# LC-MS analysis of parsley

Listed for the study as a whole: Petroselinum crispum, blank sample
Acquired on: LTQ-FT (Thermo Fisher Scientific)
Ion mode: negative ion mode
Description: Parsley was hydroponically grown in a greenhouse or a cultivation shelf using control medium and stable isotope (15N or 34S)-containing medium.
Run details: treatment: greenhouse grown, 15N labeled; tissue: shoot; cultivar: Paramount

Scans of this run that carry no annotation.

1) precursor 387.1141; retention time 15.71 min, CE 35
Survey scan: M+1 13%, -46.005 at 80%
1. 341.1087/100

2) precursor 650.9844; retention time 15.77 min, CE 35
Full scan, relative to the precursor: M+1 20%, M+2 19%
1. 635.9286/4
2. 612.8979/5
3. 519.9283/3
4. 502.2784/7
5. 486.0177/4
6. 459.0677/3
7. 458.9588/100
8. 458.8021/3
9. 457.9938/3
10. 451.0546/4
11. 425.0043/7
12. 404.7187/4
13. 391.6565/3
14. 391.4779/5
15. 391.3288/4
16. 324.0098/3
17. 314.8073/5
18. 265.2261/3
19. 265.1894/3
20. 242.8543/3
21. 225.8751/3
22. 225.8645/3

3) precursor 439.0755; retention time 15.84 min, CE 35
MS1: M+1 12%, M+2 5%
1. 336.2466/30
2. 334.9564/100
3. 334.9006/25
4. 334.8435/34
5. 331.6665/27
6. 315.7124/53
7. 312.7204/23
8. 300.7056/34
9. 287.8786/29
10. 270.0632/24
11. 270.0400/22
12. 246.0764/23
13. 216.7892/40
14. 178.0719/23
15. 178.0621/24
16. 178.0486/23
17. 172.1432/24
18. 164.0187/23
19. 163.9917/23
20. 163.9835/24
21. 140.1076/27
22. 138.0381/22

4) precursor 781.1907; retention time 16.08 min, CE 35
1. 717.9185/57
2. 659.0377/69
3. 658.9766/57
4. 650.0300/74
5. 613.2078/50
6. 601.0010/63
7. 600.7706/54
8. 560.7350/59
9. 512.5591/53
10. 512.4940/54
11. 501.6586/100
12. 494.8979/62
13. 465.1874/54
14. 409.2608/93
15. 370.4098/55
16. 364.0495/57
17. 343.9862/49
18. 322.1136/53
19. 256.9689/100
20. 233.1142/56
21. 230.8727/82
22. 218.2600/70

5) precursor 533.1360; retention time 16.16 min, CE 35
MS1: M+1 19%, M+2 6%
1. 505.6643/11
2. 486.3899/6
3. 478.9614/4
4. 478.8958/6
5. 441.0130/5
6. 440.9756/4
7. 440.8839/4
8. 423.7320/5
9. 385.0163/5
10. 319.0689/4
11. 319.0277/4
12. 275.1233/4
13. 240.9317/5
14. 191.0561/100
15. 191.0280/6

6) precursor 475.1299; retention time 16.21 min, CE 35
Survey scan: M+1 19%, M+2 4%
1. 460.3249/32
2. 460.2527/36
3. 460.1626/26
4. 456.9121/100
5. 425.0199/44
6. 424.8347/21
7. 424.7491/21
8. 409.2701/55
9. 381.0087/22
10. 371.9532/29
11. 344.1386/39
12. 315.7229/49
13. 294.9064/23
14. 277.2993/50
15. 261.7546/26
16. 261.7069/22
17. 207.1112/33
18. 207.1011/22
19. 180.0453/23
20. 156.0526/41
21. 138.8402/30
22. 138.8268/25

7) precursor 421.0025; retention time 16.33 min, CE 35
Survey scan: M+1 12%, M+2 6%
1. 409.2595/3
2. 402.9827/3
3. 356.4372/3
4. 316.9834/2
5. 316.9602/11
6. 191.0198/100

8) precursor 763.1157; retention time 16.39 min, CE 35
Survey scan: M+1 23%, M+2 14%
1. 740.0372/75
2. 613.7770/46
3. 613.5949/49
4. 582.3030/43
5. 510.1112/40
6. 510.0390/39
7. 507.0024/71
8. 502.2472/70
9. 477.1713/38
10. 416.7019/37
11. 416.2271/46
12. 409.2398/100
13. 408.9774/63
14. 402.4550/37
15. 393.3786/39
16. 393.1714/42
17. 337.2953/37
18. 337.2296/37
19. 334.8357/91
20. 290.0273/37
21. 266.0042/58
22. 242.1766/56

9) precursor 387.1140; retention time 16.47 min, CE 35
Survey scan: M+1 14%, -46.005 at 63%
1. 341.1087/100

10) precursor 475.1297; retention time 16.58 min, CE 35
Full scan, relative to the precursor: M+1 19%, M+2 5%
1. 471.1185/41
2. 466.8034/32
3. 466.6658/29
4. 447.1743/21
5. 441.9857/100
6. 437.2462/24
7. 436.6947/20
8. 435.5227/33
9. 435.2321/21
10. 403.7920/24
11. 328.0342/19
12. 327.9887/26
13. 281.1074/25
14. 281.0817/22
15. 281.0063/32
16. 245.0844/47
17. 226.8467/32
18. 226.8350/26
19. 226.8233/20
20. 220.9946/45
21. 150.0867/25

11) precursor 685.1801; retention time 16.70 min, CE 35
1. 667.1738/100
2. 650.0948/5
3. 625.1620/14
4. 613.8871/9
5. 613.2108/5
6. 612.6784/6
7. 588.3044/11
8. 581.5222/14
9. 581.1412/7
10. 521.1143/24
11. 520.9953/5
12. 502.2575/13
13. 480.4268/12
14. 424.9945/11
15. 409.2494/12
16. 381.0327/8
17. 342.9744/5
18. 342.9455/7
19. 275.7418/6
20. 249.8816/6
21. 229.2001/5
22. 217.2369/8

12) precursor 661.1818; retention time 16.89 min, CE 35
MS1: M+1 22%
1. 643.1822/26
2. 642.9604/9
3. 629.1595/100
4. 613.7213/11
5. 585.0730/10
6. 558.7637/13
7. 513.1485/28
8. 493.7290/10
9. 489.7771/9
10. 489.5493/9
11. 471.1353/84
12. 471.0085/11
13. 460.9151/10
14. 441.9829/25
15. 440.8033/10
16. 391.8503/19
17. 391.8163/11
18. 356.3221/9
19. 337.9488/9
20. 333.1358/10
21. 280.2831/12
22. 170.0933/10

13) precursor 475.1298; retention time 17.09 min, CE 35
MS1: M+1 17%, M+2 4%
1. 470.5130/52
2. 441.9865/44
3. 424.9921/58
4. 424.8090/32
5. 409.2460/100
6. 408.8023/53
7. 382.1017/24
8. 334.8329/56
9. 317.8930/35
10. 265.9134/28
11. 265.8474/29
12. 261.8099/32
13. 261.7682/34
14. 251.8019/27
15. 200.7783/50
16. 197.7624/34
17. 174.1497/26
18. 174.1154/40
19. 154.8889/26
20. 151.9363/30
21. 151.8982/25
22. 133.9646/33

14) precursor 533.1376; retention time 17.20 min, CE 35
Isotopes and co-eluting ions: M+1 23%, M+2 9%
1. 530.0444/15
2. 526.1694/44
3. 480.5051/13
4. 441.9914/47
5. 430.5278/15
6. 410.4928/13
7. 410.3563/13
8. 381.0643/19
9. 371.7702/13
10. 356.4405/25
11. 318.1383/19
12. 318.0560/12
13. 293.3634/17
14. 258.8483/15
15. 258.8223/14
16. 242.7940/13
17. 221.0414/13
18. 220.9937/18
19. 191.0562/100
20. 183.0477/12
21. 157.1811/14
22. 142.0766/21

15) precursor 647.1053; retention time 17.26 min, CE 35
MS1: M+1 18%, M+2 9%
1. 586.3023/58
2. 586.1711/71
3. 513.0428/46
4. 512.9358/65
5. 512.7267/59
6. 512.3465/50
7. 506.6794/50
8. 506.4283/44
9. 471.8133/47
10. 419.8690/85
11. 399.4177/51
12. 387.7407/43
13. 366.3372/48
14. 366.2044/45
15. 315.7130/58
16. 315.6856/63
17. 240.2412/43
18. 240.2228/100
19. 222.8731/63
20. 194.9529/60
21. 169.0263/57
22. 166.0218/50

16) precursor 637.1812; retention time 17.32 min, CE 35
1. 628.0598/28
2. 614.0424/31
3. 608.7010/35
4. 608.5800/24
5. 608.4111/32
6. 532.7850/52
7. 526.2850/34
8. 525.7906/30
9. 484.8881/29
10. 470.5151/32
11. 452.1565/33
12. 424.9945/69
13. 409.2543/100
14. 409.1810/27
15. 409.1612/26
16. 352.0624/28
17. 334.8462/65
18. 334.0252/25
19. 276.1247/29
20. 227.0860/34
21. 180.2027/25
22. 180.1931/24

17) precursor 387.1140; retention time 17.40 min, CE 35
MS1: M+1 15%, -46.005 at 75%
1. 341.1086/100

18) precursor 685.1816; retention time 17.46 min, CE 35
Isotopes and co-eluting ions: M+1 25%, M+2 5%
1. 667.3607/6
2. 667.1749/100
3. 666.7108/6
4. 664.3662/8
5. 625.1626/32
6. 590.2377/6
7. 589.9486/8
8. 589.1571/8
9. 581.1345/25
10. 552.3224/7
11. 540.3541/7
12. 539.7810/7
13. 521.1174/30
14. 502.2574/16
15. 480.1382/8
16. 467.4520/8
17. 441.9828/15
18. 409.2467/18
19. 368.7035/6
20. 303.0715/18
21. 260.0258/7
22. 204.7778/7

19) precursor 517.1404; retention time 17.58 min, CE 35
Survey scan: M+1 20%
1. 441.9893/100
2. 441.9441/22
3. 409.2511/97
4. 334.8395/70
5. 295.7024/36
6. 294.2023/24
7. 264.2149/29
8. 197.8646/30
9. 196.8609/24
10. 184.8534/28
11. 184.8469/30
12. 181.1477/23
13. 181.1113/49
14. 158.8024/23

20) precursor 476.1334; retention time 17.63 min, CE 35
1. 465.7979/27
2. 465.6845/25
3. 459.5408/29
4. 441.9877/43
5. 441.8920/36
6. 409.2445/100
7. 402.7170/23
8. 402.6692/24
9. 353.3971/37
10. 353.2932/24
11. 304.1213/29
12. 276.9461/30
13. 276.8980/44
14. 261.8095/33
15. 212.8979/26
16. 212.8897/38
17. 212.8723/29
18. 183.1763/37
19. 181.8146/52
20. 181.8004/23

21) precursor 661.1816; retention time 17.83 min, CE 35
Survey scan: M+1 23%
1. 649.7686/8
2. 643.1749/34
3. 643.0139/7
4. 629.1577/100
5. 619.7321/8
6. 613.9171/9
7. 585.1686/44
8. 567.7479/14
9. 567.6062/9
10. 567.1507/26
11. 526.1657/15
12. 502.2661/17
13. 471.1367/83
14. 441.9804/8
15. 441.8445/7
16. 388.0775/13
17. 368.3375/9
18. 368.2403/9
19. 315.7228/15
20. 315.7052/8
21. 237.2313/7
22. 222.9032/8

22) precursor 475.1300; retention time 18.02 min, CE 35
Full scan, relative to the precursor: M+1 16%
1. 441.9971/84
2. 441.8054/43
3. 382.6937/51
4. 381.0318/100
5. 313.8193/35
6. 302.9060/34
7. 272.0519/40
8. 184.0226/47
9. 178.9677/40
10. 144.8239/38
11. 138.8711/40

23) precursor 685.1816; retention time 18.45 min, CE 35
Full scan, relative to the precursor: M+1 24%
1. 667.1746/100
2. 625.1652/19
3. 598.5350/6
4. 581.1363/27
5. 539.1226/20
6. 539.0080/10
7. 523.7485/7
8. 523.1486/7
9. 521.2297/6
10. 521.1116/25
11. 492.1811/8
12. 441.9871/23
13. 409.2482/12
14. 398.8428/13
15. 356.4401/12
16. 349.9726/8
17. 321.8283/6
18. 321.8028/6
19. 317.1640/6
20. 309.2618/10
21. 303.0721/10
22. 242.3038/6

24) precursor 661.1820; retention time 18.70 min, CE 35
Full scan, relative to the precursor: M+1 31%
1. 629.1557/95
2. 624.4305/9
3. 613.8444/10
4. 610.8618/11
5. 585.1683/55
6. 567.1551/26
7. 526.2570/8
8. 513.1455/24
9. 480.4076/12
10. 471.1354/100
11. 460.4028/11
12. 441.9932/26
13. 430.6734/10
14. 430.3684/12
15. 429.1595/10
16. 403.2029/9
17. 403.0904/9
18. 381.0281/26
19. 232.2865/11
20. 232.2584/12
21. 173.9672/9
22. 173.9594/9

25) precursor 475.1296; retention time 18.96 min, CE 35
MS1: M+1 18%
1. 455.1317/61
2. 442.6711/49
3. 441.9941/100
4. 381.9281/42
5. 381.8155/33
6. 381.7497/36
7. 315.7859/34
8. 315.7104/79
9. 305.0012/71
10. 304.8966/34
11. 304.8717/46
12. 285.9448/34
13. 233.8602/56
14. 233.8244/32
15. 214.0566/34
16. 206.9552/49
17. 184.8281/63
18. 184.7866/34
19. 175.0880/52
20. 145.8208/30

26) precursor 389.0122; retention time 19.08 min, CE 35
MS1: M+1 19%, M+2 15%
1. 383.1338/4
2. 381.0305/7
3. 356.9464/3
4. 356.4399/5
5. 346.2515/3
6. 346.2279/3
7. 343.1130/10
8. 343.0111/7
9. 342.1122/84
10. 342.0140/2
11. 341.9310/2
12. 336.9979/2
13. 260.0697/3
14. 244.2110/3
15. 214.0700/4
16. 175.0249/100
17. 161.8441/4
18. 151.9812/3
19. 147.0816/2
20. 147.0569/3
21. 127.9950/3
22. 122.8524/4

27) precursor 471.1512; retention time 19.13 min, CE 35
1. 465.0549/5
2. 464.9998/5
3. 464.7462/5
4. 460.4146/5
5. 457.4857/5
6. 454.4167/6
7. 442.0185/4
8. 441.9688/5
9. 431.8847/8
10. 425.0683/11
11. 409.2618/12
12. 409.0595/7
13. 381.0424/10
14. 341.1089/100
15. 334.8494/11
16. 276.2539/6
17. 265.9081/5
18. 265.8522/4
19. 187.0554/6
20. 175.9755/5
21. 153.1844/5
22. 136.9327/7

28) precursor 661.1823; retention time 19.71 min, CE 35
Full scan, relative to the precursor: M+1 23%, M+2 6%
1. 643.1688/44
2. 629.1597/100
3. 585.0660/17
4. 551.3678/18
5. 529.0533/21
6. 528.9938/17
7. 528.8807/15
8. 525.8722/19
9. 502.2619/40
10. 480.5566/26
11. 480.1550/15
12. 471.2711/16
13. 471.1357/85
14. 470.6901/20
15. 453.1247/17
16. 453.0321/21
17. 422.9162/18
18. 409.2484/44
19. 371.8296/16
20. 352.8416/16
21. 247.2652/17
22. 236.9433/16

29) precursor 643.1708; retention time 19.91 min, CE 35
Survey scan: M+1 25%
1. 625.4557/8
2. 625.1636/100
3. 599.1852/11
4. 598.5779/9
5. 582.2220/6
6. 582.1257/12
7. 539.1256/48
8. 514.2783/8
9. 502.2647/21
10. 502.2010/8
11. 497.1137/16
12. 480.7936/7
13. 479.3716/9
14. 479.2802/6
15. 479.1040/26
16. 470.9237/9
17. 430.7057/10
18. 409.4222/6
19. 409.2549/22
20. 341.1107/8
21. 334.8477/15
22. 303.0727/23

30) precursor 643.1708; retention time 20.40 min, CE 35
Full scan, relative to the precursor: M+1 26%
1. 626.1661/100
2. 625.1578/25
3. 610.8495/9
4. 574.5361/13
5. 574.1938/20
6. 540.1348/38
7. 480.1052/27
8. 479.0984/21
9. 426.4452/10
10. 409.2551/32
11. 389.3777/9
12. 381.0244/21
13. 355.2249/10
14. 334.8460/22
15. 331.3344/10
16. 311.7857/9
17. 264.2762/9
18. 255.2384/10
19. 247.8165/15
20. 241.2403/9
21. 230.8235/10
22. 197.7763/11

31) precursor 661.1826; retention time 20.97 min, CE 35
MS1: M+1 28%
1. 629.1555/100
2. 613.7961/19
3. 585.2789/13
4. 585.1711/76
5. 584.8505/14
6. 581.6928/14
7. 494.0988/14
8. 471.0952/15
9. 441.9887/34
10. 435.8823/26
11. 435.7103/16
12. 427.4420/21
13. 409.2550/56
14. 394.7440/13
15. 394.6801/20
16. 268.1447/13
17. 183.0503/14
18. 183.0269/12
19. 183.0094/15
20. 170.1154/23

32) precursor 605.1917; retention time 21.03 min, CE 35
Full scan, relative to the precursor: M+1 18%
1. 600.3121/31
2. 581.6822/46
3. 581.2681/34
4. 519.1179/31
5. 487.4094/34
6. 487.1454/25
7. 485.1206/25
8. 484.9993/40
9. 484.7016/25
10. 470.4395/42
11. 455.4838/26
12. 442.0010/53
13. 409.2741/100
14. 407.9341/33
15. 379.2150/35
16. 302.0183/26
17. 221.2361/30
18. 221.2116/27
19. 207.0251/54
20. 172.1518/36
21. 163.9563/28
22. 159.1273/33

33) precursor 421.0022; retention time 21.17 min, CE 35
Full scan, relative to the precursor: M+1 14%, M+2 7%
1. 402.9832/10
2. 381.0575/3
3. 375.1309/3
4. 316.9829/8
5. 298.9714/3
6. 191.0198/100

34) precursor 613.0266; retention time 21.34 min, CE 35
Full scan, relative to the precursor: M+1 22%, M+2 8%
1. 607.2855/47
2. 603.0217/45
3. 581.7468/47
4. 581.6222/75
5. 552.5128/85
6. 551.6643/41
7. 537.9318/40
8. 525.0287/43
9. 480.4996/56
10. 456.9110/35
11. 442.0007/86
12. 381.0421/100
13. 380.4624/37
14. 380.3196/33
15. 345.4113/37
16. 345.3857/44
17. 345.3294/37
18. 312.9398/44
19. 306.9469/47
20. 294.3189/34
21. 226.8788/41
22. 226.8212/36

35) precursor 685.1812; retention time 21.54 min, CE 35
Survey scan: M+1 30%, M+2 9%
1. 666.4450/43
2. 625.3844/31
3. 625.2426/44
4. 625.1575/63
5. 593.9551/26
6. 593.8490/30
7. 593.7614/27
8. 581.5697/55
9. 568.7925/23
10. 568.1024/24
11. 552.4971/79
12. 539.1312/81
13. 530.0099/31
14. 529.8978/23
15. 529.8257/26
16. 521.1141/91
17. 480.4893/32
18. 480.2151/25
19. 442.0025/100
20. 387.8387/25
21. 212.8384/27
22. 200.9659/25

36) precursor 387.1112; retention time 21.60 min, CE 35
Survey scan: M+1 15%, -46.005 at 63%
1. 341.1088/100
2. 315.7164/2
3. 267.0512/8
4. 225.0406/11
5. 197.0467/3
6. 153.0557/13

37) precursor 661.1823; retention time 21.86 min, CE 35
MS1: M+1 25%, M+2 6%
1. 643.1807/39
2. 639.5013/10
3. 629.1594/100
4. 585.1691/62
5. 584.8281/10
6. 580.9995/9
7. 552.4866/55
8. 528.5926/9
9. 528.2201/9
10. 508.9467/14
11. 500.0258/16
12. 484.2077/11
13. 471.2083/17
14. 471.1349/90
15. 442.0844/9
16. 442.0083/16
17. 433.4895/10
18. 433.3880/9
19. 416.4681/10
20. 337.1111/13
21. 238.2322/10
22. 233.9504/10

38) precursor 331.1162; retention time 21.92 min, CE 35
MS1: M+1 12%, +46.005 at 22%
1. 313.1057/100

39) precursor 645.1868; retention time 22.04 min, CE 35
1. 628.6375/16
2. 611.3129/14
3. 585.1697/100
4. 581.4965/11
5. 552.4964/49
6. 515.6718/11
7. 496.2432/11
8. 495.8356/18
9. 495.7273/13
10. 451.4017/13
11. 451.3179/15
12. 451.0957/16
13. 425.0026/23
14. 409.2848/19
15. 409.2400/19
16. 407.3027/12
17. 401.8036/23
18. 363.7842/16
19. 263.9816/13
20. 263.9501/11
21. 185.1405/23
22. 181.1331/17

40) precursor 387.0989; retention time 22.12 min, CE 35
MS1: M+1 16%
1. 381.0479/4
2. 341.1089/100
3. 334.8582/3
4. 327.0714/3
5. 267.0507/18
6. 225.0406/24
7. 197.0463/5
8. 164.8405/2
9. 153.0557/36
10. 138.0318/3

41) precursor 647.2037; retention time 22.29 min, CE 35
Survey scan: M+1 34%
1. 613.4425/31
2. 613.3258/29
3. 587.1833/64
4. 581.8181/26
5. 581.7025/27
6. 552.4899/57
7. 514.9504/27
8. 502.2664/59
9. 494.7709/26
10. 480.3259/26
11. 475.1411/31
12. 443.1903/26
13. 411.9485/34
14. 409.2558/100
15. 409.0511/36
16. 381.1256/35
17. 381.0280/66
18. 334.8483/68
19. 315.7273/32
20. 241.9988/25
21. 198.8799/34
22. 186.1738/33

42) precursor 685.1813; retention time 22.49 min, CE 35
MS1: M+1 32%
1. 667.8328/8
2. 667.1746/100
3. 649.6746/8
4. 630.3865/11
5. 630.2001/7
6. 629.8116/7
7. 614.0861/8
8. 570.5908/8
9. 552.5029/46
10. 521.1129/25
11. 451.3476/16
12. 381.0372/23
13. 312.7794/16
14. 288.7562/7
15. 228.0200/14
16. 208.7784/7
17. 208.7690/8
18. 205.1300/8

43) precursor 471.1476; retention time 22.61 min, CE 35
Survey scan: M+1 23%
1. 449.0335/17
2. 409.2730/61
3. 409.1553/27
4. 397.8615/24
5. 387.0947/91
6. 381.1332/17
7. 381.0493/48
8. 341.1089/100
9. 298.7754/21
10. 298.7574/24
11. 278.1694/19
12. 225.9228/23
13. 225.8624/20
14. 222.8453/23
15. 217.2571/25
16. 194.1210/18
17. 188.0576/18
18. 184.1383/26
19. 182.1492/22
20. 178.9228/32
21. 128.0573/26
22. 128.0462/22

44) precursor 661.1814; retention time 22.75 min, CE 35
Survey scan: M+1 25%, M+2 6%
1. 649.4252/15
2. 629.1595/100
3. 585.4493/17
4. 526.0391/16
5. 472.1103/14
6. 471.1349/82
7. 464.5205/16
8. 441.9934/67
9. 441.9187/15
10. 430.3322/30
11. 424.9892/23
12. 409.3503/16
13. 409.2548/40
14. 381.9660/16
15. 346.1767/14
16. 343.4098/13
17. 315.7360/17
18. 315.7179/16
19. 235.1422/18
20. 235.0783/15
21. 197.8815/17
22. 183.9508/16

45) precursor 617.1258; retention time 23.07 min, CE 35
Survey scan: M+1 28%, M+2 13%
1. 599.1176/22
2. 596.2142/6
3. 494.9811/7
4. 487.0867/49
5. 409.2483/8
6. 381.0215/5
7. 365.0016/5
8. 364.9008/7
9. 341.0399/55
10. 334.8376/10
11. 310.1859/7
12. 309.0678/100
13. 308.7054/4
14. 308.6833/4
15. 307.0526/17
16. 304.8551/4
17. 276.2423/8
18. 275.0800/70
19. 274.0825/8
20. 263.0865/5
21. 257.0698/40
22. 213.0794/11

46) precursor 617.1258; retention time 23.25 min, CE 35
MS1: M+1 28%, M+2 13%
1. 600.1259/58
2. 599.7672/35
3. 595.8275/39
4. 595.6399/34
5. 568.4269/29
6. 552.5003/98
7. 488.0902/99
8. 487.1253/30
9. 487.0874/41
10. 442.0044/100
11. 424.8487/38
12. 417.9815/29
13. 402.6735/40
14. 395.7256/38
15. 390.8256/29
16. 381.0405/91
17. 336.1850/31
18. 310.0714/100
19. 309.0688/78
20. 305.6735/39
21. 275.0796/89
22. 240.7427/41

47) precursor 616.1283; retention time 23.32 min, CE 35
1. 602.4625/46
2. 598.3259/33
3. 598.2410/25
4. 598.1201/89
5. 597.7565/29
6. 502.6771/38
7. 502.2822/33
8. 486.0867/100
9. 442.0268/38
10. 439.5255/32
11. 381.0502/53
12. 353.0489/45
13. 341.0399/68
14. 340.0421/54
15. 334.8538/71
16. 309.0682/81
17. 308.0724/100
18. 295.2939/26
19. 275.0802/97
20. 274.0837/93
21. 221.0434/46
22. 157.9249/37

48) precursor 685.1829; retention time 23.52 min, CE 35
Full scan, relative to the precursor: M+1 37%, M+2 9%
1. 681.4799/20
2. 667.1769/100
3. 666.8676/11
4. 636.5650/15
5. 636.0844/13
6. 581.1321/16
7. 539.1285/26
8. 526.8861/12
9. 521.1119/25
10. 502.2707/31
11. 502.1684/12
12. 462.0968/12
13. 442.9324/21
14. 442.0139/14
15. 441.9842/14
16. 427.5137/15
17. 409.3669/14
18. 409.2534/31
19. 381.0274/24
20. 367.9204/11
21. 240.2162/12
22. 175.9016/12

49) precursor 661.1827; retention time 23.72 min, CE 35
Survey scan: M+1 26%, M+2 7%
1. 629.1581/100
2. 613.8776/59
3. 600.3754/12
4. 600.2474/13
5. 594.4841/13
6. 585.1677/63
7. 585.0477/11
8. 567.1569/27
9. 513.1481/41
10. 480.3695/12
11. 471.1371/99
12. 460.4080/21
13. 424.9894/27
14. 409.2533/24
15. 387.0484/12
16. 381.0298/48
17. 363.8379/13
18. 344.1260/16
19. 264.0665/11
20. 258.1377/10
21. 258.1254/12
22. 244.0695/14

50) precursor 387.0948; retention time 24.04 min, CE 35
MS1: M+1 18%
1. 384.3279/2
2. 341.1088/84
3. 334.8452/4
4. 334.7267/2
5. 327.0723/7
6. 267.0509/51
7. 225.0405/74
8. 201.0274/2
9. 197.0456/15
10. 197.0371/3
11. 194.7747/3
12. 154.1829/2
13. 153.0557/100
14. 150.0822/3
15. 143.0341/2
16. 138.0322/6
17. 136.9239/2
18. 118.8604/3

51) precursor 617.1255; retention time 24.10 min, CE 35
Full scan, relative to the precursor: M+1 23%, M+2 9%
1. 613.8942/67
2. 613.8734/67
3. 581.6700/31
4. 581.5398/90
5. 537.8636/34
6. 502.2657/61
7. 487.0840/75
8. 480.4401/60
9. 442.0125/74
10. 441.9774/42
11. 426.0869/40
12. 409.2506/62
13. 384.0112/38
14. 341.0380/76
15. 334.8556/52
16. 334.8402/48
17. 309.0677/100
18. 275.0823/82
19. 244.1211/30
20. 240.9293/36
21. 205.8835/57
22. 175.1606/36

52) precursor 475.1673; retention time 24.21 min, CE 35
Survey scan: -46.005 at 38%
1. 436.5078/13
2. 429.1613/64
3. 415.8606/13
4. 409.2584/28
5. 385.1137/100
6. 355.2869/11
7. 355.2486/17
8. 355.2212/15
9. 355.1443/13
10. 291.2279/13
11. 288.6980/10
12. 239.7327/18
13. 175.1409/10
14. 158.9800/10
15. 146.0421/10

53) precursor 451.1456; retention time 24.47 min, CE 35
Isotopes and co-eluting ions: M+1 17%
1. 442.0010/100
2. 441.9472/39
3. 433.2928/42
4. 417.8703/32
5. 417.6802/52
6. 414.4672/37
7. 414.3681/40
8. 409.2630/77
9. 381.1130/35
10. 381.0361/93
11. 340.2814/73
12. 300.8737/37
13. 277.1475/64
14. 271.0010/66
15. 234.9293/37
16. 234.8768/33
17. 197.8854/38
18. 193.8705/32
19. 170.1006/42
20. 149.9100/35
21. 148.0412/41
22. 131.9573/44

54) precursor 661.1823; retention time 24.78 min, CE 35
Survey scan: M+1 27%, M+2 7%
1. 630.1625/32
2. 629.1583/97
3. 619.1713/9
4. 613.8811/24
5. 601.1697/9
6. 586.1738/21
7. 585.1694/51
8. 583.6423/7
9. 567.1604/19
10. 514.1503/12
11. 513.1480/24
12. 502.2652/17
13. 495.1287/8
14. 472.1408/20
15. 471.1355/100
16. 453.1241/8
17. 442.0000/8
18. 424.9966/7
19. 409.2593/13
20. 381.0328/9
21. 334.8467/12
22. 290.1173/8

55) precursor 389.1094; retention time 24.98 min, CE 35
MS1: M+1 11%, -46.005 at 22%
1. 381.0451/5
2. 376.6510/3
3. 376.4543/2
4. 343.1068/100
5. 342.8167/2
6. 307.9731/3
7. 249.0578/4
8. 246.0135/2
9. 241.7363/2
10. 165.9471/2
11. 165.9194/2
12. 163.9150/2
13. 139.0191/6
14. 113.9810/2

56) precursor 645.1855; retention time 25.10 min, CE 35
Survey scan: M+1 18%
1. 635.0789/8
2. 630.7800/9
3. 585.9471/8
4. 585.7245/8
5. 585.1686/100
6. 584.7487/7
7. 567.1577/35
8. 552.4938/21
9. 525.9774/8
10. 514.8035/7
11. 514.6887/8
12. 513.6646/7
13. 513.1443/42
14. 441.9952/25
15. 441.8902/7
16. 425.1759/13
17. 409.2551/25
18. 381.0325/26
19. 334.8463/18
20. 318.7009/7
21. 313.8639/15
22. 170.1751/7

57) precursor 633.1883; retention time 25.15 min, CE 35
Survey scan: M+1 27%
1. 581.4432/17
2. 581.3281/19
3. 552.4968/100
4. 533.0817/17
5. 442.0024/73
6. 441.9225/18
7. 381.0317/52
8. 360.2216/17
9. 356.3984/16
10. 334.8721/18
11. 334.8505/33
12. 334.7962/19
13. 334.7838/20
14. 307.9302/17
15. 259.9677/17
16. 223.8149/21
17. 223.8031/26
18. 223.7927/19
19. 171.0207/18

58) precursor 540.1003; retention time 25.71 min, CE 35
1. 536.4829/37
2. 536.3767/30
3. 502.2878/100
4. 496.8398/35
5. 496.7924/31
6. 463.0577/35
7. 462.9829/29
8. 444.7225/34
9. 438.9481/40
10. 411.6706/35
11. 400.6977/49
12. 381.1399/40
13. 381.1208/32
14. 381.0612/67
15. 367.7616/46
16. 334.8510/58
17. 322.0994/30
18. 300.1190/31
19. 300.0815/40
20. 263.0320/43
21. 256.1617/38
22. 232.0095/34

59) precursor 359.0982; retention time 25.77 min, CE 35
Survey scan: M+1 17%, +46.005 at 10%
1. 334.8605/92
2. 334.7757/42
3. 326.8690/67
4. 326.8116/49
5. 314.2565/53
6. 314.1935/46
7. 273.3257/54
8. 255.8895/45
9. 255.7845/58
10. 218.9349/40
11. 168.9525/57
12. 168.9426/67
13. 139.8244/49
14. 139.8209/44
15. 134.9648/41
16. 127.0526/72
17. 100.1349/47
18. 100.0103/60
19. 100.0012/47
20. 93.0979/100
21. 87.9767/50

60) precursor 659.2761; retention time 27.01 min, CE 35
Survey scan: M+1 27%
1. 653.8743/12
2. 653.5681/10
3. 649.9433/15
4. 612.1099/10
5. 552.5004/31
6. 526.0773/13
7. 487.8799/12
8. 480.5200/13
9. 480.0111/10
10. 467.5049/14
11. 467.3484/10
12. 442.0067/24
13. 433.1095/17
14. 381.0329/22
15. 377.9565/11
16. 295.1037/100
17. 295.0461/10
18. 264.7266/19
19. 214.2117/11
20. 214.1493/12
21. 201.8313/16
22. 178.7886/10
